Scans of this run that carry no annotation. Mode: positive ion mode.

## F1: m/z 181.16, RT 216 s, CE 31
132.32	4
133.17	59
134.14	100
135.13	23
149.00	12

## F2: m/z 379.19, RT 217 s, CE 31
362.13	93
362.74	4
370.66	100

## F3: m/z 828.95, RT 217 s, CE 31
466.07	5
647.52	7
707.92	27
708.71	4
712.34	15
753.13	44
779.44	5
781.48	59
782.45	4
788.94	4
798.85	6
803.26	100
810.57	5
811.73	7
812.54	30

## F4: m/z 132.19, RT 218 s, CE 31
86.12	100

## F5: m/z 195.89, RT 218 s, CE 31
154.08	6
163.98	100
177.08	6
178.09	8

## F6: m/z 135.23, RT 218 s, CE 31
89.14	100
107.05	7

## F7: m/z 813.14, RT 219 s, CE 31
758.16	15
764.35	14
770.58	13
773.65	19
775.07	21
776.95	38
777.67	25
778.85	30
779.63	15
780.57	34
781.46	26
782.38	11
783.49	40
786.83	56
789.59	14
790.34	70
791.10	23
793.39	14
794.88	35
795.62	14
796.78	23
797.43	46
798.76	87
799.83	38
800.72	61
802.29	100
803.02	76
804.00	16

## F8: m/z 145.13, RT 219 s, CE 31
85.08	100
86.18	6
103.13	4
127.04	45

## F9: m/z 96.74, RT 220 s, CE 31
55.25	37
68.10	21
69.07	100
79.08	48

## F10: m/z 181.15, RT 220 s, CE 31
132.34	5
133.16	61
134.15	100
135.11	24
148.99	17

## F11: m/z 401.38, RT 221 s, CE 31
384.24	89
392.66	100
393.28	4

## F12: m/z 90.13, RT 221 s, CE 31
61.30	6
62.10	13
72.12	100
73.27	6

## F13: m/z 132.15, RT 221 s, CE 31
86.13	100

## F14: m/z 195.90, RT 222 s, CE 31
154.08	5
163.96	100
177.23	7
178.07	11

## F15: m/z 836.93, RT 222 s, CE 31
790.23	100

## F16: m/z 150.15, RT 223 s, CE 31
107.16	45
121.04	9
122.13	19
123.10	37
130.11	9
131.08	61
132.10	100
133.13	30
150.06	22

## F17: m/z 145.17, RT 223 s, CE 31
85.12	100
86.10	5
103.17	5
127.01	47

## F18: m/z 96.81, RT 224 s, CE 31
55.10	47
67.99	7
69.12	100
79.17	46

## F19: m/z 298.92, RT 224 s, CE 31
149.29	9
150.12	100

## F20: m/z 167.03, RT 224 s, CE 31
107.15	5
120.11	100
121.17	25
123.19	7
125.07	4
134.94	55
138.09	11
139.14	11
148.05	7
149.07	34
150.17	58

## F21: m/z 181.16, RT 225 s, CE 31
132.31	5
133.16	67
134.14	100
135.13	24
148.95	6
162.05	5
163.07	7

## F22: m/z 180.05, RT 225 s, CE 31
121.11	6
132.12	11
133.16	51
134.14	38
135.17	6
161.09	30
162.22	12
163.12	100

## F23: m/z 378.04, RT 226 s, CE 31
208.12	10
209.23	25
210.20	11
243.09	10
279.15	14
294.28	28
296.40	21
302.21	10
317.32	14
320.22	12
322.52	12
331.19	29
332.25	21
333.12	21
334.24	11
335.11	21
342.27	11
345.20	16
346.20	12
347.49	21
349.30	24
350.47	12
359.16	100
360.16	69
361.20	11
362.23	15
364.20	10
378.24	26

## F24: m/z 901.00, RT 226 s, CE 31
584.24	8
593.50	10
640.74	12
649.49	23
691.18	16
700.09	21
717.95	20
726.33	31
727.13	34
728.49	10
735.54	22
783.22	17
784.25	9
792.14	40
793.14	11
810.25	9
821.45	10
822.24	10
839.86	10
848.76	27
859.82	41
863.71	100
866.59	20
867.24	17
870.01	15
882.62	11
886.43	21
889.31	9

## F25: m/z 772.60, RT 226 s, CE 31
523.42	5
536.02	8
544.40	7
592.99	16
596.47	45
635.51	9
640.99	15
649.58	19
691.20	8
700.00	10
709.26	5
716.81	27
717.76	9
719.08	37
719.89	100
721.24	7
722.25	5
726.29	8
727.17	6
735.59	13
738.70	10
740.66	9
741.91	29
742.95	8
743.67	9
745.85	14
751.46	7
760.84	7

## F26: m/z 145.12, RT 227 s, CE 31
85.10	100
86.10	7
103.06	5
127.06	44

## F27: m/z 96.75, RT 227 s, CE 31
55.18	51
58.26	5
67.34	10
68.45	26
69.18	82
79.12	100
97.10	17

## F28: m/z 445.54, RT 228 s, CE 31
251.58	8
273.62	6
295.53	7
428.32	100
436.70	66

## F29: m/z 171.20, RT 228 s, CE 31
72.16	11
89.09	100
153.14	5

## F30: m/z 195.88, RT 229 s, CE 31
154.10	6
163.92	100
167.19	9
177.12	6
178.08	10
179.11	4

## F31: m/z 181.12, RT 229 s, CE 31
132.37	5
133.11	57
134.12	100
135.11	22
149.00	13
162.00	4
163.10	4

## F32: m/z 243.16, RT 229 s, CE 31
172.13	100
173.18	9
198.05	75
199.16	12
200.08	71
201.13	9
216.16	14
225.95	29
243.12	17

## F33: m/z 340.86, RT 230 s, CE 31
171.12	100
310.22	8
322.20	6
323.19	7

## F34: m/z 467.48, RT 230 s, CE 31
229.71	6
251.60	10
273.69	8
295.71	6
317.45	6
414.84	7
436.71	5
449.68	5
450.32	100
458.70	57

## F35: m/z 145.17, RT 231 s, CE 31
85.12	100
86.08	6
103.10	5
127.07	48

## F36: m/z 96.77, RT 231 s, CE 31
55.20	53
56.46	11
57.35	14
64.13	7
69.11	100
79.05	56

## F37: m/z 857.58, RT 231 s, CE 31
678.61	7
682.82	42
700.30	7
710.06	11
804.12	4
811.71	4
815.19	6
817.50	100
819.24	4
826.47	5
831.42	41
832.89	8
834.91	5
836.02	5
838.57	6
839.26	7
841.50	7
842.42	5
843.62	4
844.74	5
845.85	5

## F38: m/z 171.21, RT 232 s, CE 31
72.07	13
89.12	100
125.15	7
153.10	7

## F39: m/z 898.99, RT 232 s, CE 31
662.48	33
697.22	32
705.82	54
758.44	32
764.44	44
805.71	45
813.42	31
824.93	43
826.51	65
834.23	36
835.11	29
839.87	32
845.44	43
849.61	55
857.30	44
860.85	44
863.21	51
864.77	61
865.50	63
866.56	57
875.99	28
876.80	63
877.61	70
878.73	48
881.47	99
884.02	83
885.25	100
886.41	47

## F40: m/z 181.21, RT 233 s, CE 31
133.09	55
134.11	100
135.11	28
148.97	13
163.08	4

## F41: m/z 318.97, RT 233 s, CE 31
141.18	36
151.23	10
167.19	15
198.14	13
233.32	8
244.12	17
248.19	10
260.34	12
261.18	18
263.13	10
264.26	8
271.62	11
272.25	56
273.26	23
274.28	26
276.20	12
277.08	40
278.09	9
286.37	15
287.18	12
288.16	24
290.27	15
291.45	11
298.09	9
299.12	19
300.22	100
301.25	91
302.09	14

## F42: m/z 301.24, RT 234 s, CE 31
133.10	69
134.12	100
271.21	11

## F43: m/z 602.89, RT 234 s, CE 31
272.41	10
290.24	9
301.07	58
302.07	100
303.18	51
375.20	7
415.38	6
429.07	6
433.84	14
435.60	7
488.22	6
495.40	6
516.59	8
522.22	9
523.22	9
536.30	6
543.86	6
554.78	8
555.73	7
557.37	8
559.36	6
560.92	10
568.26	7
573.17	16
581.78	10
583.10	18
584.18	25
585.27	32

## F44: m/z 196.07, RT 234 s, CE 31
150.07	100
163.16	6
163.97	10

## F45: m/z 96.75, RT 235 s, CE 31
55.10	33
56.07	5
67.00	24
69.08	100
79.16	59

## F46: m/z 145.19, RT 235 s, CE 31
85.15	100
86.08	4
127.03	29

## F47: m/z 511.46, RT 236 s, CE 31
177.06	6
207.59	4
221.03	8
229.70	13
243.05	5
251.53	16
273.51	17
295.66	11
317.62	10
361.49	4
449.56	4
458.84	14
480.88	13
493.70	9
494.35	100
502.66	10

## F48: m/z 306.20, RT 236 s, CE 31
201.07	5
228.14	5
242.09	4
260.15	10
288.14	100
289.20	9

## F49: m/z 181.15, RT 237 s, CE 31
132.34	5
133.16	64
134.12	100
135.14	30
149.00	18
163.10	6

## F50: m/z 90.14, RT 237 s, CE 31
61.38	4
62.11	13
72.05	100
73.10	6

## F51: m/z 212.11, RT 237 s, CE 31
111.00	6
114.21	5
127.21	5
141.22	13
149.14	53
150.12	14
151.18	13
152.18	10
153.21	5
155.18	5
165.03	11
166.16	22
167.04	15
169.11	15
170.15	5
175.11	12
176.04	5
177.15	14
179.16	15
180.04	14
181.15	9
183.08	19
184.19	9
185.13	9
193.24	100
194.07	70
195.12	42
196.05	5

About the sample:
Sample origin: Rattus norvegicus
Mass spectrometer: Thermo Q Exactive Orbitrap
Sample: method: positive mode, reversed phase C18-PFP; material: brain tissue; chromatography: Reversed phase; ACE Excel 2 C18-PFP (100 x 2.1mm, 2um)
Study: Cocaine administration and withdrawal
Repository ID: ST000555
